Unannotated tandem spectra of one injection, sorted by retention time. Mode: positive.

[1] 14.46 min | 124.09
| m/z | rel. int. |
|---|---|
| 51.044 | 4 |
| 83.060 | 30 |
| 124.087 | 100 |

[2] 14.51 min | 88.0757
| m/z | rel. int. |
|---|---|
| 53.002 | 2 |
| 53.039 | 3 |
| 70.065 | 67 |
| 71.049 | 3 |
| 71.068 | 3 |
| 72.080 | 1 |
| 74.096 | 11 |
| 88.075 | 100 |

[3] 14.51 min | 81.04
| m/z | rel. int. |
|---|---|
| 53.998 | 30 |
| 54.034 | 100 |
| 58.968 | 5 |

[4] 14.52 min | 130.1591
| m/z | rel. int. |
|---|---|
| 57.070 | 17 |
| 58.963 | 7 |
| 71.061 | 6 |
| 72.081 | 8 |
| 74.096 | 15 |
| 84.081 | 8 |
| 88.869 | 7 |
| 111.095 | 6 |
| 130.159 | 100 |

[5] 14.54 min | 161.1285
| m/z | rel. int. |
|---|---|
| 58.065 | 26 |
| 69.034 | 6 |
| 70.065 | 15 |
| 87.044 | 21 |
| 98.060 | 44 |
| 126.092 | 100 |
| 143.119 | 5 |
| 144.101 | 25 |
| 161.128 | 5 |

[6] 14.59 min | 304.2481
| m/z | rel. int. |
|---|---|
| 53.003 | 5 |
| 55.054 | 10 |
| 69.070 | 77 |
| 83.086 | 3 |
| 111.116 | 100 |
| 199.168 | 15 |

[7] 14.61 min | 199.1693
| m/z | rel. int. |
|---|---|
| 53.002 | 8 |
| 55.054 | 13 |
| 69.070 | 100 |
| 71.049 | 3 |
| 83.085 | 2 |
| 111.116 | 65 |
| 158.153 | 2 |

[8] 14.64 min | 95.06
| m/z | rel. int. |
|---|---|
| 53.998 | 100 |
| 54.034 | 46 |
| 68.050 | 8 |
| 95.060 | 69 |

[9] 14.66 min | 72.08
| m/z | rel. int. |
|---|---|
| 51.065 | 1 |
| 55.055 | 23 |
| 56.050 | 2 |
| 57.058 | 14 |
| 72.081 | 100 |

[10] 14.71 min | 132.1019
| m/z | rel. int. |
|---|---|
| 58.066 | 13 |
| 69.884 | 6 |
| 70.065 | 14 |
| 72.080 | 9 |
| 81.057 | 6 |
| 88.076 | 26 |
| 96.081 | 34 |
| 114.091 | 32 |
| 132.103 | 100 |

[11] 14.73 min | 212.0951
| m/z | rel. int. |
|---|---|
| 53.002 | 2 |
| 58.065 | 15 |
| 59.049 | 2 |
| 70.065 | 1 |
| 72.081 | 12 |
| 88.075 | 3 |
| 90.091 | 8 |
| 123.011 | 12 |
| 141.021 | 1 |
| 168.068 | 5 |
| 212.096 | 100 |

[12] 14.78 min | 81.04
| m/z | rel. int. |
|---|---|
| 53.998 | 31 |
| 54.034 | 100 |
| 69.044 | 6 |
| 72.054 | 6 |

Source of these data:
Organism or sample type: Homo sapiens
Mass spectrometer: Q Exactive
This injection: method: pHILIC, Q Exactive, positive mode MS/MS; extract: chloroform/methanol/water (1:3:1); clinical group: resistant hypertension patients; smoking: NonSmoker; material: urine
Study: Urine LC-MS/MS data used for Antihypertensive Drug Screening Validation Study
